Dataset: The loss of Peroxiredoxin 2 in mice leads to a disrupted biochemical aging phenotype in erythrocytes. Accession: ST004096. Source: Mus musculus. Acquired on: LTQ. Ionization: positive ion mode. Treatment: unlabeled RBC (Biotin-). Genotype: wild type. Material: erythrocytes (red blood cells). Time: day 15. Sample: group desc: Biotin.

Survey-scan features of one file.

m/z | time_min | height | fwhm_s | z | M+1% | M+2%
146.2 | 0.53 | 7.6e5 | 6 | - | - | -
119.0 | 0.53 | 1.0e5 | 3 | - | - | -
105.0 | 0.54 | 1.3e5 | 3 | 1 | 15 | -
136.9 | 0.54 | 1.1e5 | 3 | - | - | -
150.9 | 0.56 | 1.9e5 | 4 | - | - | -
147.2 | 0.57 | 3.9e5 | 2 | 1 | 10 | -
133.0 | 0.57 | 1.1e5 | 4 | - | - | -
546.6 | 0.63 | 1.4e5 | 5 | - | - | -
190.9 | 0.64 | 9.4e5 | 3 | 1 | 4 | 14
342.7 | 0.64 | 3.7e5 | 3 | - | - | -
274.8 | 0.64 | 3.5e5 | 3 | 1 | 9 | 26
206.9 | 0.64 | 3.3e5 | 3 | 1 | 11 | 24
494.6 | 0.64 | 2.5e5 | 3 | 1 | 10 | -
410.7 | 0.64 | 2.5e5 | 4 | 1 | 14 | 23
478.7 | 0.64 | 2.1e5 | 4 | 1 | 14 | 23
562.5 | 0.64 | 2.1e5 | 4 | 1 | 17 | 30
646.5 | 0.64 | 1.9e5 | 3 | 1 | 20 | -
310.8 | 0.64 | 1.6e5 | 4 | 1 | 13 | -
630.5 | 0.64 | 1.6e5 | 3 | 1 | 21 | -
510.6 | 0.64 | 1.5e5 | 3 | 1 | 9 | -
714.5 | 0.64 | 1.4e5 | 3 | 1 | 25 | -
189.2 | 0.64 | 1.8e6 | 3 | 1 | 15 | -
107.0 | 0.64 | 1.0e6 | 4 | 1 | 2 | 8
123.0 | 0.64 | 8.4e5 | 3 | - | - | -
168.8 | 0.64 | 5.4e5 | 3 | - | - | -
258.9 | 0.64 | 3.9e5 | 4 | 1 | 5 | 17
326.8 | 0.64 | 3.2e5 | 4 | 1 | 8 | 19
152.9 | 0.64 | 2.9e5 | 3 | - | - | -
242.9 | 0.64 | 2.6e5 | 4 | 1 | 7 | 12
426.7 | 0.64 | 2.2e5 | 4 | - | - | -
227.1 | 0.64 | 2.2e5 | 3 | - | - | -
358.7 | 0.64 | 2.0e5 | 3 | 1 | 10 | -
578.6 | 0.64 | 1.6e5 | 3 | 1 | 21 | -
125.0 | 0.64 | 1.4e5 | 3 | - | - | -
462.8 | 0.64 | 1.3e5 | 4 | 1 | 11 | 19
290.8 | 0.64 | 1.3e5 | 3 | 1 | 8 | -
798.4 | 0.64 | 1.1e5 | 2 | 1 | 28 | -
175.0 | 0.65 | 9.5e5 | 3 | 1 | 8 | 5
236.1 | 0.65 | 1.9e5 | 2 | 1 | 11 | 12
159.0 | 0.65 | 1.7e5 | 5 | - | - | -
104.1 | 0.65 | 6.2e6 | 1 | 1 | 6 | -
198.2 | 0.65 | 1.9e5 | 1 | - | - | -
134.1 | 0.66 | 2.9e5 | 2 | - | - | -
185.1 | 0.66 | 1.1e5 | 2 | - | - | -
147.1 | 0.67 | 9.0e5 | 2 | - | - | -
126.1 | 0.67 | 1.1e5 | 2 | - | - | -
99.2 | 0.67 | 1.0e5 | 4 | - | - | -
226.1 | 0.67 | 3.0e5 | 2 | - | - | -
210.1 | 0.67 | 2.4e5 | 3 | - | - | -
397.0 | 0.67 | 1.1e5 | 4 | 1 | 21 | -
184.1 | 0.67 | 1.0e5 | 2 | - | - | -
258.1 | 0.68 | 1.0e5 | 2 | - | - | -
162.1 | 0.69 | 1.4e6 | 2 | 1 | 8 | -
285.9 | 0.69 | 1.3e6 | 3 | 1 | 7 | 4
170.1 | 0.69 | 7.9e5 | 3 | 1 | 12 | -
357.0 | 0.69 | 4.7e5 | 2 | 1 | 15 | -
148.1 | 0.69 | 4.0e5 | 2 | 1 | 10 | -
205.1 | 0.69 | 3.5e5 | 4 | 1 | 10 | -
202.0 | 0.69 | 3.4e5 | 3 | 1 | 12 | 14
152.1 | 0.69 | 2.5e5 | 3 | - | - | -
339.1 | 0.69 | 2.3e5 | 2 | 1 | 14 | 9
356.1 | 0.69 | 2.0e5 | 3 | - | - | -
187.9 | 0.69 | 1.3e5 | 3 | - | - | -
151.2 | 0.69 | 1.1e5 | 4 | - | - | -
220.0 | 0.69 | 1.0e5 | 2 | 1 | 22 | -
118.1 | 0.69 | 1.3e6 | 2 | 1 | 8 | 7
201.3 | 0.69 | 1.1e5 | 3 | - | - | -
374.1 | 0.69 | 1.1e5 | 2 | - | - | -
176.1 | 0.70 | 2.0e5 | 2 | 1 | 11 | -
374.9 | 0.70 | 1.6e5 | 3 | 1 | 10 | 6
146.1 | 0.73 | 7.2e5 | 2 | - | - | -
132.1 | 0.73 | 4.3e5 | 2 | - | - | -
116.1 | 0.76 | 4.4e5 | 2 | - | - | -
162.1 | 0.76 | 1.1e5 | 2 | - | - | -
230.1 | 0.80 | 1.8e6 | 3 | 1 | 11 | 5
459.1 | 0.80 | 2.1e5 | 3 | 1 | 26 | 10
457.1 | 0.80 | 2.0e5 | 3 | 1 | 31 | -
160.1 | 0.91 | 2.2e6 | 2 | 1 | 9 | 1
118.1 | 1.02 | 1.9e5 | 2 | - | - | -
204.1 | 1.05 | 8.8e6 | 2 | 1 | 10 | 1
170.1 | 1.09 | 1.0e7 | 2 | 1 | 9 | 1
338.8 | 1.09 | 2.6e5 | 2 | 1 | 22 | -
348.1 | 1.10 | 7.4e5 | 2 | 1 | 13 | 3
153.1 | 1.13 | 3.6e7 | 2 | 1 | 6 | 5
304.8 | 1.13 | 9.2e5 | 2 | 1 | 9 | -
338.1 | 1.13 | 4.0e5 | 2 | 1 | 22 | -
150.1 | 1.14 | 5.3e5 | 2 | - | - | -
151.2 | 1.14 | 1.3e5 | 3 | - | - | -
308.1 | 1.16 | 1.4e7 | 2 | 1 | 13 | 7
614.8 | 1.16 | 9.5e5 | 1 | 1 | 24 | 14
114.1 | 1.16 | 2.3e5 | 2 | 1 | 12 | -
123.1 | 1.17 | 3.9e6 | 1 | 1 | 8 | -
137.1 | 1.18 | 3.2e5 | 2 | - | - | -
664.0 | 1.24 | 5.0e5 | 2 | 1 | 23 | 5
262.1 | 1.26 | 4.1e5 | 2 | 1 | 12 | 3
202.1 | 1.27 | 1.5e5 | 2 | - | - | -
124.1 | 1.30 | 1.2e6 | 2 | 1 | 5 | -
129.1 | 1.30 | 1.2e5 | 3 | - | - | -
107.1 | 1.31 | 7.5e5 | 2 | 1 | 4 | -
138.9 | 1.31 | 4.4e5 | 2 | 1 | 6 | -
130.1 | 1.32 | 2.0e5 | 2 | 1 | 12 | 6
147.0 | 1.32 | 1.3e5 | 3 | - | - | -
307.2 | 1.35 | 2.0e7 | 2 | 1 | 15 | 1
186.1 | 1.35 | 1.1e7 | 2 | 1 | 10 | 1
613.2 | 1.35 | 6.9e6 | 2 | 1 | 25 | 14
185.2 | 1.36 | 5.3e5 | 2 | - | - | -
182.1 | 1.36 | 1.2e5 | 2 | 1 | 21 | -
218.2 | 1.42 | 8.9e5 | 2 | 1 | 12 | 2
322.1 | 1.44 | 1.0e5 | 2 | 1 | 18 | -
132.1 | 1.46 | 3.5e5 | 2 | - | - | -
138.2 | 1.50 | 1.1e5 | 2 | - | - | -
135.1 | 1.51 | 3.6e7 | 2 | 1 | 7 | 1
268.9 | 1.51 | 9.3e5 | 2 | 1 | 13 | 3
268.2 | 1.51 | 2.2e5 | 2 | - | - | -
528.9 | 1.51 | 1.4e5 | 2 | 1 | 41 | 29
132.2 | 1.52 | 5.9e5 | 2 | 1 | 12 | -
126.1 | 1.55 | 1.4e5 | 2 | - | - | -
182.1 | 1.65 | 1.8e5 | 2 | 1 | 15 | -
168.1 | 1.67 | 9.9e4 | 12 | - | - | -
191.1 | 1.71 | 1.4e5 | 2 | 1 | 16 | -
191.1 | 1.79 | 1.9e5 | 2 | 1 | 17 | -
174.1 | 1.86 | 2.6e7 | 2 | 1 | 9 | 1
347.0 | 1.86 | 8.0e5 | 2 | 1 | 14 | 2
345.8 | 1.86 | 1.2e5 | 2 | - | - | -
568.1 | 1.86 | 1.2e5 | 2 | - | - | -
172.3 | 1.86 | 1.3e5 | 2 | - | - | -
567.7 | 1.86 | 1.0e5 | 2 | - | - | -
247.2 | 1.88 | 1.4e5 | 2 | 1 | 12 | -
166.1 | 1.88 | 3.7e5 | 2 | - | - | -
100.1 | 1.90 | 1.1e5 | 2 | - | - | -
436.1 | 1.95 | 1.3e5 | 2 | 1 | 19 | 9
226.0 | 1.98 | 2.4e5 | 2 | 1 | 15 | -
231.1 | 1.98 | 1.3e5 | 2 | - | - | -
212.0 | 1.98 | 1.2e5 | 9 | - | - | -
220.1 | 2.04 | 2.4e5 | 2 | 1 | 11 | 6
205.1 | 2.08 | 1.9e5 | 2 | 1 | 17 | -
129.1 | 2.18 | 1.1e5 | 3 | - | - | -
195.9 | 2.19 | 1.5e5 | 57 | - | - | -
210.1 | 2.22 | 1.6e7 | 2 | 1 | 13 | 2
419.0 | 2.22 | 1.0e6 | 2 | 1 | 29 | 4
298.1 | 2.24 | 1.9e5 | 2 | 1 | 15 | -
205.1 | 2.25 | 1.1e5 | 2 | - | - | -
270.0 | 2.27 | 3.3e5 | 2 | 1 | 14 | -
130.2 | 2.30 | 8.9e5 | 8 | 1 | 11 | -
240.0 | 2.31 | 1.0e5 | 5 | 1 | 14 | -
114.1 | 2.49 | 5.1e5 | 2 | 1 | 10 | -
314.1 | 2.50 | 2.9e5 | 2 | 1 | 17 | 3
198.1 | 2.57 | 1.0e5 | 2 | - | - | -
197.0 | 2.58 | 3.0e5 | 2 | - | - | -
192.1 | 2.59 | 1.1e5 | 2 | 1 | 17 | -
169.1 | 2.60 | 4.5e6 | 2 | - | - | -
186.0 | 2.60 | 1.8e6 | 3 | - | - | -
170.2 | 2.60 | 1.0e6 | 2 | 1 | 13 | -
186.9 | 2.60 | 4.8e5 | 2 | 1 | 15 | -
191.1 | 2.60 | 4.3e5 | 2 | - | - | -
358.9 | 2.60 | 2.4e5 | 2 | - | - | -
360.0 | 2.60 | 1.2e5 | 2 | 1 | 22 | 4
168.2 | 2.61 | 8.5e5 | 2 | - | - | -
352.9 | 2.61 | 1.0e5 | 2 | 1 | 31 | 19
390.3 | 2.62 | 1.6e5 | 2 | - | - | -
185.1 | 2.63 | 1.0e7 | 2 | - | - | -
368.8 | 2.63 | 2.5e6 | 2 | 1 | 19 | 3
201.9 | 2.63 | 1.8e6 | 2 | 1 | 15 | -
457.1 | 2.63 | 9.5e5 | 3 | 1 | 43 | 13
368.0 | 2.63 | 6.2e5 | 2 | - | - | -
207.1 | 2.63 | 5.3e5 | 2 | 1 | 11 | -
390.9 | 2.63 | 4.5e5 | 2 | 1 | 21 | 5
385.2 | 2.63 | 2.2e5 | 2 | - | - | -
385.8 | 2.63 | 2.0e5 | 2 | 1 | 18 | 4
201.3 | 2.63 | 3.4e5 | 3 | - | - | -
358.1 | 2.69 | 1.9e5 | 3 | 1 | 18 | 4
195.9 | 2.71 | 1.2e5 | 6 | - | - | -
200.1 | 2.74 | 5.2e7 | 2 | 1 | 9 | -
202.0 | 2.74 | 1.7e7 | 2 | 1 | 9 | 1
398.7 | 2.74 | 9.3e5 | 2 | 1 | 28 | -
400.7 | 2.74 | 5.1e5 | 2 | 1 | 20 | -
593.7 | 2.74 | 1.8e5 | 3 | 1 | 49 | -
402.2 | 2.86 | 1.7e5 | 2 | 1 | 25 | 5
244.0 | 2.95 | 1.1e7 | 2 | 1 | 15 | -
246.0 | 2.95 | 9.9e6 | 2 | 1 | 11 | 1
488.6 | 2.95 | 2.2e5 | 2 | 1 | 18 | -
486.6 | 2.95 | 1.3e5 | 2 | - | - | -
196.0 | 2.99 | 2.5e5 | 3 | - | - | -
197.1 | 2.99 | 2.1e5 | 2 | - | - | -
446.2 | 3.00 | 1.4e5 | 2 | 1 | 23 | 4
299.1 | 3.11 | 6.6e5 | 2 | 1 | 17 | 11
490.2 | 3.13 | 1.0e5 | 2 | 1 | 26 | 6
234.0 | 3.17 | 6.7e6 | 2 | 1 | 11 | 2
454.9 | 3.17 | 6.6e5 | 2 | 1 | 29 | 4
239.1 | 3.17 | 6.5e5 | 2 | 1 | 11 | -
449.5 | 3.17 | 3.2e5 | 2 | 1 | 16 | 5
217.1 | 3.18 | 4.1e6 | 2 | 1 | 11 | 2
139.2 | 3.18 | 1.4e5 | 3 | 1 | 15 | -
275.9 | 3.18 | 1.2e5 | 2 | - | - | -
442.0 | 3.24 | 1.0e5 | 2 | 1 | 39 | 14
327.1 | 3.27 | 3.9e5 | 2 | 1 | 18 | 8
151.1 | 3.40 | 1.5e6 | 2 | 1 | 18 | -
173.0 | 3.40 | 1.1e5 | 19 | - | - | -
199.0 | 3.55 | 4.0e6 | 2 | 1 | 16 | 2
204.1 | 3.55 | 5.4e5 | 2 | 1 | 18 | -
182.2 | 3.55 | 2.0e6 | 2 | 1 | 15 | 3
360.8 | 3.55 | 2.9e5 | 2 | - | - | -
378.6 | 3.55 | 2.1e5 | 2 | 1 | 31 | -
382.9 | 3.55 | 1.7e5 | 2 | - | - | -
361.8 | 3.55 | 1.3e5 | 2 | - | - | -
383.9 | 3.55 | 1.0e5 | 2 | 1 | 40 | -
198.0 | 3.56 | 1.4e7 | 2 | - | - | -
181.2 | 3.56 | 7.1e6 | 2 | - | - | -
203.1 | 3.56 | 1.6e6 | 2 | - | - | -
377.5 | 3.56 | 3.7e5 | 2 | - | - | -
136.2 | 3.56 | 2.2e5 | 4 | 1 | 17 | -
445.9 | 3.56 | 1.3e5 | 3 | - | - | -
315.1 | 3.56 | 1.3e5 | 2 | - | - | -
360.1 | 3.56 | 1.2e5 | 3 | - | - | -
179.2 | 3.56 | 1.2e5 | 2 | - | - | -
239.9 | 3.56 | 1.1e5 | 2 | - | - | -
180.2 | 3.57 | 9.6e5 | 2 | - | - | -
135.1 | 3.57 | 9.3e5 | 4 | - | - | -
417.3 | 3.57 | 1.3e5 | 4 | 1 | 36 | 29
197.2 | 3.57 | 1.9e6 | 2 | - | - | -
202.1 | 3.57 | 2.0e5 | 3 | - | - | -
173.0 | 3.64 | 1.6e5 | 6 | - | - | -
315.9 | 3.77 | 1.4e5 | 2 | 1 | 23 | 7
150.1 | 3.79 | 1.2e6 | 3 | - | - | -
151.1 | 3.79 | 4.4e5 | 21 | - | - | -
167.0 | 3.79 | 1.2e5 | 3 | - | - | -
172.2 | 3.79 | 1.0e5 | 2 | - | - | -
394.4 | 3.79 | 1.1e5 | 5 | - | - | -
149.0 | 3.80 | 1.1e5 | 12 | - | - | -
378.0 | 3.82 | 1.5e5 | 2 | 1 | 38 | 9
377.0 | 3.82 | 1.1e5 | 2 | - | - | -
361.1 | 3.92 | 1.5e5 | 2 | 1 | 21 | 8
206.1 | 3.92 | 1.0e5 | 3 | - | - | -
288.2 | 3.95 | 2.4e6 | 2 | 1 | 18 | 2
318.9 | 3.95 | 2.7e5 | 2 | - | - | -
319.9 | 3.95 | 1.2e5 | 3 | - | - | -
302.1 | 3.95 | 1.2e5 | 2 | - | - | -
301.2 | 3.96 | 1.0e5 | 2 | - | - | -
212.0 | 4.18 | 1.7e6 | 2 | 1 | 23 | 4
195.2 | 4.18 | 3.5e5 | 2 | - | - | -
217.1 | 4.18 | 2.0e5 | 2 | - | - | -
195.9 | 4.18 | 1.6e5 | 65 | - | - | -
278.2 | 4.24 | 1.2e7 | 2 | 1 | 22 | 2
590.9 | 4.24 | 1.3e5 | 1 | 1 | 43 | -
666.2 | 4.27 | 1.3e5 | 2 | 1 | 40 | 15
394.4 | 4.33 | 1.3e5 | 4 | - | - | -
394.5 | 4.47 | 1.2e5 | 7 | - | - | -
226.0 | 4.58 | 1.1e6 | 2 | - | - | -
227.0 | 4.58 | 3.0e5 | 2 | 1 | 19 | -
209.1 | 4.58 | 1.7e5 | 2 | - | - | -
231.2 | 4.58 | 1.1e5 | 2 | - | - | -
225.3 | 4.59 | 1.3e5 | 2 | - | - | -
514.2 | 4.60 | 7.3e5 | 2 | 1 | 25 | 9
316.3 | 4.60 | 4.4e5 | 2 | 1 | 25 | -
390.0 | 4.60 | 1.2e5 | 2 | - | - | -
330.9 | 4.63 | 6.0e5 | 2 | - | - | -
332.0 | 4.63 | 3.0e5 | 2 | 1 | 36 | 8
314.2 | 4.63 | 2.4e5 | 2 | - | - | -
336.2 | 4.63 | 1.6e5 | 2 | - | - | -
315.2 | 4.63 | 1.6e5 | 2 | - | - | -
330.1 | 4.63 | 1.4e5 | 2 | - | - | -
268.2 | 4.63 | 1.9e5 | 2 | - | - | -
615.3 | 4.67 | 4.3e5 | 2 | 1 | 40 | -
223.0 | 4.69 | 2.9e5 | 2 | 1 | 19 | -
567.8 | 4.71 | 1.4e5 | 2 | - | - | -
576.5 | 4.71 | 1.7e5 | 2 | - | - | -
577.5 | 4.72 | 1.2e5 | 2 | 1 | 20 | -
727.1 | 4.73 | 1.2e5 | 2 | - | - | -
594.2 | 4.73 | 2.0e5 | 2 | - | - | -
595.1 | 4.73 | 1.7e5 | 2 | 1 | 57 | 28
738.3 | 4.73 | 1.1e5 | 2 | 1 | 61 | -
603.0 | 4.74 | 2.6e5 | 2 | - | - | -
604.0 | 4.74 | 1.8e5 | 2 | - | - | -
749.2 | 4.74 | 1.4e5 | 1 | 1 | 47 | -
611.9 | 4.75 | 2.9e5 | 3 | - | - | -
612.8 | 4.75 | 2.4e5 | 1 | - | - | -
605.1 | 4.75 | 1.2e5 | 1 | - | - | -
760.3 | 4.75 | 1.1e5 | 2 | 1 | 77 | -
620.7 | 4.75 | 3.6e5 | 2 | 1 | 61 | -
613.8 | 4.75 | 1.6e5 | 2 | 1 | 56 | -
617.2 | 4.75 | 1.4e5 | 2 | - | - | -
608.5 | 4.75 | 1.2e5 | 2 | 1 | 42 | -
629.4 | 4.76 | 3.1e5 | 2 | - | - | -
622.6 | 4.76 | 1.9e5 | 2 | 1 | 46 | -
631.2 | 4.76 | 1.7e5 | 3 | 1 | 34 | -
782.2 | 4.76 | 1.2e5 | 2 | - | - | -
625.8 | 4.76 | 1.0e5 | 2 | - | - | -
638.3 | 4.77 | 4.5e5 | 2 | 1 | 62 | -
634.7 | 4.77 | 1.7e5 | 2 | - | - | -
534.9 | 4.77 | 1.5e5 | 2 | - | - | -
626.4 | 4.77 | 1.3e5 | 2 | - | - | -
528.4 | 4.77 | 1.2e5 | 2 | - | - | -
394.5 | 4.77 | 1.2e5 | 3 | - | - | -
535.9 | 4.77 | 1.2e5 | 2 | 1 | 24 | -
624.6 | 4.77 | 1.1e5 | 2 | - | - | -
647.1 | 4.77 | 3.8e5 | 3 | - | - | -
648.2 | 4.77 | 2.7e5 | 3 | - | - | -
640.3 | 4.77 | 2.3e5 | 2 | 1 | 43 | -
543.1 | 4.77 | 2.0e5 | 2 | 1 | 48 | -
805.4 | 4.77 | 1.9e5 | 2 | 1 | 18 | -
643.6 | 4.77 | 1.8e5 | 2 | 1 | 61 | -
542.2 | 4.77 | 1.7e5 | 2 | - | - | -
793.2 | 4.77 | 1.5e5 | 2 | - | - | -
636.8 | 4.77 | 1.3e5 | 2 | - | - | -
633.4 | 4.77 | 1.3e5 | 2 | - | - | -
627.9 | 4.77 | 1.2e5 | 2 | - | - | -
655.9 | 4.78 | 5.2e5 | 3 | - | - | -
656.9 | 4.78 | 4.0e5 | 2 | - | - | -
648.9 | 4.78 | 3.0e5 | 1 | - | - | -
550.4 | 4.78 | 2.7e5 | 2 | 1 | 57 | 19
815.3 | 4.78 | 2.0e5 | 2 | 1 | 73 | -
804.3 | 4.78 | 1.4e5 | 2 | - | - | -
653.4 | 4.78 | 1.2e5 | 2 | - | - | -
664.7 | 4.79 | 5.1e5 | 2 | - | - | -
665.6 | 4.79 | 3.6e5 | 2 | 1 | 61 | -
557.8 | 4.79 | 3.4e5 | 2 | - | - | -
661.2 | 4.79 | 3.3e5 | 2 | 1 | 49 | 21
657.7 | 4.79 | 2.8e5 | 2 | 1 | 32 | -
557.0 | 4.79 | 2.5e5 | 2 | - | - | -
654.3 | 4.79 | 1.9e5 | 2 | - | - | -
549.6 | 4.79 | 1.7e5 | 2 | - | - | -
554.2 | 4.79 | 1.2e5 | 1 | - | - | -
158.3 | 4.79 | 1.0e5 | 2 | - | - | -
171.2 | 4.79 | 1.0e5 | 5 | - | - | -
564.3 | 4.79 | 3.8e5 | 2 | - | - | -
565.1 | 4.79 | 3.5e5 | 2 | 1 | 41 | -
837.2 | 4.79 | 2.2e5 | 2 | - | - | -
669.9 | 4.79 | 1.9e5 | 2 | 1 | 67 | -
826.2 | 4.79 | 1.5e5 | 2 | - | - | -
663.5 | 4.79 | 1.5e5 | 2 | - | - | -
568.8 | 4.79 | 1.2e5 | 3 | - | - | -
671.9 | 4.79 | 1.1e5 | 2 | - | - | -
839.5 | 4.79 | 1.0e5 | 2 | 1 | 49 | -
691.1 | 4.80 | 5.5e5 | 2 | - | - | -
682.3 | 4.80 | 5.3e5 | 2 | - | - | -
572.4 | 4.80 | 4.1e5 | 2 | 1 | 44 | -
674.2 | 4.80 | 3.8e5 | 2 | - | - | -
675.2 | 4.80 | 3.3e5 | 2 | - | - | -
673.2 | 4.80 | 2.8e5 | 2 | - | - | -
571.6 | 4.80 | 2.8e5 | 2 | - | - | -
848.2 | 4.80 | 2.0e5 | 2 | - | - | -
677.5 | 4.80 | 2.0e5 | 2 | - | - | -
849.2 | 4.80 | 1.9e5 | 2 | - | - | -
569.4 | 4.80 | 1.7e5 | 2 | 1 | 47 | -
668.6 | 4.80 | 1.4e5 | 2 | - | - | -
693.1 | 4.81 | 5.9e5 | 2 | - | - | -
700.8 | 4.81 | 5.0e5 | 2 | 1 | 57 | -
587.2 | 4.81 | 4.5e5 | 2 | - | - | -
692.1 | 4.81 | 4.5e5 | 2 | - | - | -
579.8 | 4.81 | 3.9e5 | 1 | - | - | -
586.4 | 4.81 | 3.6e5 | 2 | - | - | -
580.7 | 4.81 | 2.6e5 | 2 | - | - | -
696.5 | 4.81 | 2.5e5 | 2 | 1 | 54 | -
576.4 | 4.81 | 2.4e5 | 2 | 1 | 52 | -
860.4 | 4.81 | 2.2e5 | 2 | - | - | -
701.6 | 4.81 | 2.1e5 | 3 | - | - | -
859.3 | 4.81 | 2.0e5 | 1 | - | - | -
689.4 | 4.81 | 1.5e5 | 3 | - | - | -
686.1 | 4.81 | 1.4e5 | 2 | - | - | -
688.5 | 4.81 | 1.3e5 | 3 | - | - | -
256.1 | 4.81 | 1.3e5 | 3 | - | - | -
849.5 | 4.81 | 1.2e5 | 2 | - | - | -
567.6 | 4.81 | 1.0e5 | 2 | - | - | -
708.6 | 4.81 | 5.6e5 | 2 | - | - | -
699.9 | 4.81 | 3.9e5 | 2 | - | - | -
594.4 | 4.81 | 3.7e5 | 2 | - | - | -
579.1 | 4.81 | 3.3e5 | 2 | - | - | -
587.9 | 4.81 | 3.1e5 | 2 | - | - | -
710.6 | 4.81 | 3.0e5 | 2 | 1 | 37 | -
595.2 | 4.81 | 2.9e5 | 2 | - | - | -
695.1 | 4.81 | 2.2e5 | 2 | - | - | -
698.4 | 4.81 | 2.2e5 | 2 | - | - | -
683.9 | 4.81 | 1.8e5 | 3 | - | - | -
706.3 | 4.81 | 1.5e5 | 2 | - | - | -
585.1 | 4.81 | 1.3e5 | 2 | - | - | -
883.4 | 4.81 | 1.3e5 | 2 | - | - | -
893.3 | 4.81 | 1.2e5 | 2 | - | - | -
582.1 | 4.81 | 1.2e5 | 3 | - | - | -
861.9 | 4.81 | 1.1e5 | 2 | - | - | -
616.3 | 4.82 | 4.8e6 | 2 | 1 | 38 | 9
601.8 | 4.82 | 5.7e5 | 2 | 1 | 60 | 26
718.4 | 4.82 | 5.0e5 | 2 | 1 | 74 | 24
601.0 | 4.82 | 4.8e5 | 2 | - | - | -
717.5 | 4.82 | 4.2e5 | 2 | - | - | -
614.3 | 4.82 | 4.1e5 | 2 | - | - | -
593.6 | 4.82 | 3.9e5 | 2 | - | - | -
711.2 | 4.82 | 2.4e5 | 4 | - | - | -
714.1 | 4.82 | 2.2e5 | 2 | - | - | -
714.8 | 4.82 | 1.9e5 | 2 | 1 | 42 | -
723.1 | 4.82 | 1.8e5 | 2 | - | - | -
716.1 | 4.82 | 1.7e5 | 2 | - | - | -
712.5 | 4.82 | 1.7e5 | 2 | - | - | -
703.8 | 4.82 | 1.7e5 | 2 | - | - | -
894.8 | 4.82 | 1.6e5 | 2 | - | - | -
605.4 | 4.82 | 1.5e5 | 2 | - | - | -
589.8 | 4.82 | 1.5e5 | 3 | - | - | -
583.7 | 4.82 | 1.4e5 | 2 | - | - | -
707.3 | 4.82 | 1.3e5 | 2 | - | - | -
881.2 | 4.82 | 1.2e5 | 2 | - | - | -
448.2 | 4.82 | 1.0e5 | 1 | 1 | 26 | 15
